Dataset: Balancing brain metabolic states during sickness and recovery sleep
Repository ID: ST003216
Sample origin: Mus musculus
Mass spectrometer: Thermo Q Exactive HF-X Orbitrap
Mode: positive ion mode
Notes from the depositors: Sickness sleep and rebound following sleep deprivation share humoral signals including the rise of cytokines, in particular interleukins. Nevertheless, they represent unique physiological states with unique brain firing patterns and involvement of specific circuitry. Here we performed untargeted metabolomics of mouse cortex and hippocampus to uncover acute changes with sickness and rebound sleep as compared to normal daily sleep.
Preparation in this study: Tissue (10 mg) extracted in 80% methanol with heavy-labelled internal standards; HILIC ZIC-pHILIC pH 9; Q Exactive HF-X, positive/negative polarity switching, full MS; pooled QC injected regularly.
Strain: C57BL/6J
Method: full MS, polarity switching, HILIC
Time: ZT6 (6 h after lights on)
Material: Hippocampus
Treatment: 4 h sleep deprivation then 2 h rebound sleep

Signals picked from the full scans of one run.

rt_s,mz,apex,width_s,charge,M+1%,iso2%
570,278.063,1.3e6,8,-,-,-
570,164.091,1.1e6,8,-,-,-
570,184.080,1.0e6,19,-,-,-
570,176.961,7.4e5,13,-,-,-
570,335.063,7.4e5,10,-,-,-
570,248.052,7.1e5,7,-,-,-
570,458.079,6.8e5,9,-,-,-
570,353.019,6.1e5,7,-,-,-
570,356.086,5.9e5,8,-,-,-
570,405.000,5.5e5,6,-,-,-
570,320.073,5.2e5,6,-,-,-
570,367.015,4.5e5,6,-,-,-
570,252.072,3.8e5,8,-,-,-
570,212.102,3.6e5,30,-,-,-
570,272.979,3.0e5,10,-,-,-
570,210.976,2.7e5,7,-,-,-
571,140.010,2.6e6,9,-,-,-
571,345.034,2.6e6,7,-,-,-
571,97.028,2.1e6,4,-,-,-
571,190.047,2.0e6,7,-,-,-
571,250.997,1.1e6,10,-,-,-
571,302.063,9.9e5,9,-,-,-
571,284.052,7.4e5,9,-,-,-
571,214.099,6.5e5,116,-,-,-
571,482.197,5.8e5,9,-,-,-
571,97.065,2.9e5,83,-,-,-
571,155.010,2.8e5,8,-,-,-
572,231.097,2.5e6,9,1,12,-
572,348.984,4.6e5,8,-,-,-
572,519.037,3.8e5,7,-,-,-
573,194.084,5.0e6,7,-,-,-
573,497.055,2.1e6,7,1,17,-
573,113.071,1.2e6,8,-,-,-
573,511.095,6.2e5,8,-,-,-
573,106.086,5.7e5,16,-,-,-
573,271.103,5.1e5,17,-,-,-
573,671.059,4.4e5,7,-,-,-
573,420.161,4.2e5,9,-,-,-
573,114.055,3.9e5,36,-,-,-
574,97.028,2.7e6,6,-,-,-
574,205.081,1.5e6,9,-,-,-
574,649.077,1.4e6,7,1,23,-
574,378.070,1.1e6,8,-,-,-
574,342.069,8.3e5,8,-,-,-
574,264.039,6.7e5,8,-,-,-
574,360.059,4.6e5,9,-,-,-
574,263.087,4.4e5,9,-,-,-
574,813.148,4.3e5,7,-,-,-
574,327.252,4.3e5,47,-,-,-
574,501.005,4.3e5,8,-,-,-
574,212.069,4.2e5,21,-,-,-
575,135.101,3.3e6,89,-,-,-
575,347.024,1.5e6,8,-,-,-
575,112.050,1.1e6,10,-,-,-
575,345.071,7.4e5,17,-,-,-
575,360.149,6.0e5,13,-,-,-
577,336.139,2.0e6,9,1,15,-
577,212.089,7.0e5,24,-,-,-
577,284.294,3.3e5,39,-,-,-
577,241.120,3.1e5,9,-,-,-
577,220.182,2.9e5,82,-,-,-
577,253.008,2.8e5,8,-,-,-
577,388.127,2.7e5,31,-,-,-
577,358.121,2.7e5,8,-,-,-
578,218.113,1.1e6,9,-,-,-
579,124.087,3.2e6,30,-,-,-
579,234.077,5.5e5,27,-,-,-
579,265.176,5.0e5,43,-,-,-
579,195.087,4.5e5,120,-,-,-
579,215.094,3.6e5,20,-,-,-
579,179.048,3.0e5,18,-,-,-
579,148.096,2.9e5,87,-,-,-
580,223.118,5.8e6,9,1,8,-
580,121.068,4.6e6,9,-,-,-
580,239.138,3.1e6,92,-,-,-
580,224.102,2.6e6,9,1,13,-
580,260.052,9.1e5,8,-,-,-
580,582.059,8.7e5,8,1,16,-
580,95.060,8.2e5,9,-,-,-
580,186.078,5.9e5,6,-,-,-
580,121.570,4.5e5,9,-,-,-
580,248.982,4.0e5,8,-,-,-
580,219.174,3.7e5,91,-,-,-
581,171.005,2.6e6,8,-,-,-
581,112.555,1.8e6,8,-,-,-
581,188.031,1.4e6,8,-,-,-
581,242.126,1.2e6,9,1,11,-
581,157.074,7.2e5,11,-,-,-
581,192.987,5.1e5,7,-,-,-
581,263.111,4.0e5,8,-,-,-
581,179.129,3.9e5,10,-,-,-
581,280.162,3.7e5,88,-,-,-
581,176.066,3.5e5,9,-,-,-
581,182.056,2.8e5,9,-,-,-
582,191.066,1.4e6,9,-,-,-
582,262.103,1.3e6,18,-,-,-
582,848.209,7.0e5,6,-,-,-
582,184.069,5.4e5,16,-,-,-
582,149.059,4.5e5,78,-,-,-
582,93.045,4.1e5,9,-,-,-
583,608.087,5.2e6,9,1,17,4
583,122.081,3.0e6,24,-,-,-
583,138.055,2.4e6,9,1,7,-
583,186.075,1.7e6,8,1,10,-
583,144.065,9.4e5,11,-,-,-
583,630.069,7.4e5,9,-,-,-
583,625.114,5.9e5,8,1,19,-
583,270.100,4.9e5,8,-,-,-
583,126.055,4.5e5,15,-,-,-
583,156.061,4.0e5,9,-,-,-
583,452.216,3.9e5,9,-,-,-
583,96.044,3.8e5,11,-,-,-
583,255.064,3.5e5,12,-,-,-
583,241.100,3.4e5,10,-,-,-
583,426.990,3.3e5,7,-,-,-
583,117.091,2.8e5,82,-,-,-
584,194.084,5.7e6,9,-,-,-
584,185.076,4.3e6,15,-,-,-
584,249.045,4.2e6,9,1,5,-
584,214.090,4.1e6,88,-,-,-
584,277.139,4.0e6,9,1,11,-
584,204.086,2.8e6,9,1,6,-
584,819.123,6.3e5,6,-,-,-
584,338.341,5.2e5,83,-,-,-
584,405.008,5.1e5,9,-,-,-
584,184.053,4.9e5,11,-,-,-
584,240.142,4.5e5,85,-,-,-
584,616.044,3.4e5,7,-,-,-
584,216.014,3.1e5,6,-,-,-
586,423.078,2.0e6,7,1,13,-
586,290.019,1.3e6,8,-,-,-
586,234.025,6.8e5,8,-,-,-
586,148.071,6.2e5,8,-,-,-
586,423.130,6.0e5,8,-,-,-
587,239.031,4.6e5,10,-,-,-
587,198.076,4.2e5,9,-,-,-
588,639.071,1.9e6,7,1,13,-
588,215.102,1.4e6,8,-,-,-
588,384.149,1.4e6,9,1,13,-
588,190.107,1.4e6,103,1,10,-
588,324.058,1.2e6,9,-,-,-
588,615.153,9.2e5,9,1,26,-
588,282.118,6.0e5,12,-,-,-
588,213.094,4.7e5,97,-,-,-
588,251.041,2.9e5,11,-,-,-
588,168.069,2.7e5,66,-,-,-
589,450.017,1.6e6,8,1,17,-
589,102.128,1.4e6,60,-,-,-
589,506.013,8.1e5,8,-,-,-
589,212.089,7.8e5,19,-,-,-
589,241.048,7.7e5,9,-,-,-
589,560.089,7.6e5,6,-,-,-
589,639.123,5.4e5,11,-,-,-
589,603.999,3.4e5,7,-,-,-
590,855.064,2.0e6,6,1,25,-
590,776.081,1.4e6,6,1,29,-
590,353.061,1.1e6,6,-,-,-
590,175.082,1.0e6,10,-,-,-
590,235.092,8.0e5,11,-,-,-
590,107.007,5.0e5,9,-,-,-
590,107.008,4.0e5,9,-,-,-
590,172.096,3.3e5,85,-,-,-
590,215.094,2.8e5,66,-,-,-
591,114.066,5.3e6,10,-,-,-
591,136.062,4.0e6,65,1,5,-
591,298.096,8.4e5,9,-,-,-
591,697.099,6.2e5,6,-,-,-
591,371.035,4.8e5,8,-,-,-
591,611.010,3.9e5,6,-,-,-
592,490.072,6.0e6,7,1,12,-
592,569.054,5.7e6,7,1,13,-
592,118.079,2.3e6,37,-,-,-
592,250.093,1.5e6,8,-,-,-
593,710.073,1.3e6,6,1,18,-
593,353.113,1.1e6,7,-,-,-
593,220.003,1.0e6,7,-,-,-
593,631.091,8.2e5,6,-,-,-
593,164.084,7.3e5,31,-,-,-
593,343.011,6.8e5,6,-,-,-
593,466.019,5.3e5,4,-,-,-
593,247.166,4.7e5,101,-,-,-
593,271.105,4.5e5,9,-,-,-
593,186.077,3.8e5,9,-,-,-
593,142.012,3.5e5,15,-,-,-
593,231.026,2.8e5,11,-,-,-
593,200.075,2.8e5,10,-,-,-
595,122.081,3.0e6,13,-,-,-
595,278.124,8.0e5,8,-,-,-
595,212.119,5.9e5,13,-,-,-
595,180.086,4.0e5,11,-,-,-
596,424.063,4.6e6,7,1,5,-
596,135.101,3.3e6,20,-,-,-
596,565.082,1.2e6,6,-,-,-
596,164.008,1.2e6,11,-,-,-
596,305.026,7.2e5,8,-,-,-
596,422.977,6.9e5,4,-,-,-
596,589.028,6.8e5,6,-,-,-
596,687.004,4.5e5,4,-,-,-
596,299.969,4.4e5,6,-,-,-
596,706.100,3.6e5,4,-,-,-
597,86.060,2.0e6,10,-,-,-
597,545.986,1.8e6,6,-,-,-
597,247.128,1.5e6,8,1,8,-
597,459.008,4.8e5,9,-,-,-
597,221.076,4.2e5,13,-,-,-
597,448.009,3.2e5,4,-,-,-
597,212.071,2.8e5,7,-,-,-
598,98.984,4.4e6,3,-,-,-
598,502.943,2.8e6,7,-,-,-
598,379.935,6.0e5,9,-,-,-
598,146.980,3.9e5,62,-,-,-
598,482.953,3.0e5,6,-,-,-
599,317.989,1.1e6,16,-,-,-
599,144.982,8.6e5,114,-,-,-
599,248.087,3.7e5,12,-,-,-
599,240.003,3.5e5,9,-,-,-
600,459.901,5.3e6,10,1,4,4
600,140.010,3.8e6,3,-,-,-
600,439.911,3.4e5,16,-,-,-
600,465.077,3.4e5,10,-,-,-
601,116.010,2.5e6,4,-,-,-
601,81.033,1.3e6,4,-,-,-
602,335.073,1.4e6,8,-,-,-
602,294.937,5.1e5,7,-,-,-
602,679.800,3.4e5,7,-,-,-
604,140.010,6.0e6,7,-,-,-
604,324.058,5.5e6,9,1,10,-
604,338.075,3.4e6,8,1,8,-
604,514.836,6.0e5,9,-,-,-
604,127.039,5.7e5,12,-,-,-
604,443.941,4.5e5,12,-,-,-
604,620.798,4.1e5,8,-,-,-
604,85.028,3.6e5,11,-,-,-
604,399.903,3.0e5,10,-,-,-
605,97.028,1.5e6,10,-,-,-
605,400.899,1.3e6,10,-,-,-
605,433.886,5.5e5,12,-,-,-
605,181.070,5.0e5,10,-,-,-
605,212.069,4.4e5,8,-,-,-
605,636.758,3.7e5,11,-,-,-
605,400.969,3.2e5,10,-,-,-
606,193.997,2.7e6,10,-,-,-
606,81.033,1.6e6,6,-,-,-
606,274.947,1.1e6,12,-,-,-
606,120.966,4.8e5,11,-,-,-
607,135.101,3.3e6,27,-,-,-
607,124.087,2.9e6,16,-,-,-
607,437.132,9.7e5,8,1,16,-
607,438.841,6.8e5,11,-,-,-
607,494.846,5.2e5,12,-,-,-
607,414.882,4.2e5,13,-,-,-
607,556.792,3.5e5,10,-,-,-
607,171.005,2.9e5,11,-,-,-
608,194.084,4.9e6,44,-,-,-
608,216.086,1.1e6,8,1,12,-
608,244.079,5.4e5,10,-,-,-
608,383.115,5.1e5,9,-,-,-
608,654.768,4.2e5,8,-,-,-
608,353.920,3.2e5,11,-,-,-
608,205.081,3.0e5,7,-,-,-
608,540.832,2.9e5,11,-,-,-
609,203.052,3.2e6,9,-,-,-
609,336.893,2.0e6,16,-,-,-
609,212.120,4.2e5,16,-,-,-
609,480.935,3.1e5,6,-,-,-
609,198.075,2.7e5,13,-,-,-
610,285.120,1.2e6,15,-,-,-
610,256.927,1.1e6,20,-,-,-
610,278.063,9.5e5,8,-,-,-
610,402.055,6.3e5,8,-,-,-
610,382.958,4.7e5,7,-,-,-
611,176.055,3.6e6,21,-,-,-
611,109.028,3.1e6,11,1,6,-
611,283.018,9.6e5,19,-,-,-
611,162.112,4.8e5,7,-,-,-
611,389.131,4.5e5,8,-,-,-
612,116.107,4.5e5,15,-,-,-
614,144.102,2.4e6,8,1,6,-
614,562.153,1.2e6,9,1,22,-
614,482.196,3.6e5,8,-,-,-
614,84.081,3.2e5,9,-,-,-
615,114.066,4.9e6,24,-,-,-
615,112.050,3.8e6,8,1,4,-
615,88.112,1.1e6,90,-,-,-
615,212.089,5.7e5,24,-,-,-
615,623.030,5.4e5,8,-,-,-
615,588.085,4.3e5,8,-,-,-
615,469.048,3.8e5,8,-,-,-
616,132.076,4.2e6,36,-,-,-
616,122.081,3.4e6,18,-,-,-
616,268.102,1.4e6,9,1,10,-
616,346.040,9.0e5,9,-,-,-
616,219.133,4.5e5,9,-,-,-
616,212.070,4.3e5,16,-,-,-
618,88.021,3.7e5,9,-,-,-
618,134.027,3.2e5,9,-,-,-
618,245.056,2.8e5,12,-,-,-
619,191.066,1.1e6,9,-,-,-
619,234.076,4.0e5,36,-,-,-
620,219.005,1.3e6,8,1,7,-
620,316.903,5.1e5,28,-,-,-
622,243.026,2.7e6,9,1,5,-
622,176.961,1.6e6,23,-,-,-
622,261.036,1.3e6,9,-,-,-
622,237.015,7.4e5,8,-,-,-
622,273.036,4.4e5,11,-,-,-
622,313.028,4.3e5,8,-,-,-
622,225.015,3.7e5,8,-,-,-
622,193.988,3.2e5,19,-,-,-
624,193.997,3.1e6,24,-,-,-
624,303.047,1.9e6,8,1,8,-
624,343.039,4.1e5,7,-,-,-
624,212.071,3.3e5,11,-,-,-
625,97.028,8.4e5,6,-,-,-
626,589.042,9.3e5,8,1,15,-
626,426.990,7.2e5,9,-,-,-
626,502.985,5.6e5,7,-,-,-
626,665.037,4.6e5,8,-,-,-
627,584.087,2.4e6,8,1,17,5
627,580.972,8.7e5,8,1,12,-
629,291.129,2.8e6,9,1,10,-
631,122.081,3.3e6,16,-,-,-
632,114.066,4.9e6,24,-,-,-
632,529.971,8.9e5,9,1,20,-
632,529.984,7.7e5,9,1,12,-
632,212.101,6.0e5,41,-,-,-
632,683.965,3.9e5,9,-,-,-
633,427.094,1.1e6,9,1,15,-
633,422.035,1.0e6,12,1,9,-
633,871.058,7.2e5,7,1,19,-
633,346.125,5.9e5,8,-,-,-
633,212.090,5.4e5,15,-,-,-
633,262.050,4.4e5,23,-,-,-
634,171.113,3.5e6,233,-,-,-
634,124.087,2.7e6,9,-,-,-
634,727.121,1.7e6,7,1,20,-
634,212.089,6.1e5,30,-,-,-
634,212.102,3.8e5,18,-,-,-
634,365.061,3.7e5,9,-,-,-
634,768.065,3.6e5,8,-,-,-
634,91.015,3.0e5,9,-,-,-
635,386.046,1.9e6,10,1,11,-
635,540.028,1.3e6,10,1,14,-
635,442.041,5.1e5,9,-,-,-
635,522.007,3.2e5,10,-,-,-
636,538.082,4.7e5,8,-,-,-
636,562.009,3.2e5,10,-,-,-
637,118.079,8.0e5,11,-,-,-
638,624.093,4.3e5,7,-,-,-
638,373.097,3.3e5,83,-,-,-
640,243.073,1.7e6,10,1,6,-
641,242.641,2.2e6,9,2,21,-
641,109.028,6.7e5,8,-,-,-
641,744.080,5.4e5,8,1,27,-
641,364.099,4.2e5,8,1,32,-
641,372.544,3.6e5,7,-,-,-
641,320.108,3.4e5,7,-,-,-
642,278.063,5.2e6,9,1,5,-
642,225.015,4.0e6,8,1,5,-
642,283.018,3.8e6,8,1,7,-
642,127.039,3.3e6,8,1,7,-
642,521.065,3.2e6,7,1,14,-
642,122.081,3.1e6,13,-,-,-
642,207.005,1.8e6,7,1,6,-
642,243.026,1.3e6,8,-,-,-
642,339.013,6.4e5,7,-,-,-
642,543.047,6.4e5,7,-,-,-
642,298.992,5.4e5,8,-,-,-
642,418.989,3.7e5,9,-,-,-
642,478.956,3.6e5,7,-,-,-
642,503.054,3.2e5,6,-,-,-
642,460.945,3.1e5,7,-,-,-
643,205.118,5.3e5,7,-,-,-
643,458.981,5.0e5,8,-,-,-
644,147.076,2.0e6,7,-,-,-
644,205.002,4.2e5,7,-,-,-
644,375.113,3.7e5,7,-,-,-
645,437.000,3.3e6,8,-,-,-
645,408.160,2.4e6,5,1,13,-
645,263.087,2.1e6,8,1,9,-
645,343.053,1.6e6,5,-,-,-
645,609.187,9.3e5,7,-,-,-
645,709.789,6.4e5,6,-,-,-
645,212.090,6.1e5,5,-,-,-
645,88.039,5.1e5,5,-,-,-
645,404.024,3.4e5,6,-,-,-
646,287.086,2.4e6,7,-,-,-
646,552.843,1.9e6,4,-,-,-
646,709.932,1.0e6,23,-,-,-
646,657.024,1.0e6,4,-,-,-
646,710.075,9.0e5,8,-,-,-
646,76.273,8.3e5,6,-,-,-
646,241.081,8.3e5,6,-,-,-
646,710.218,6.8e5,10,-,-,-
646,394.890,6.4e5,4,-,-,-
646,76.274,6.3e5,7,-,-,-
646,269.076,5.7e5,6,-,-,-
646,612.963,5.0e5,5,-,-,-
646,306.094,4.8e5,4,-,-,-
646,171.076,3.5e5,6,-,-,-
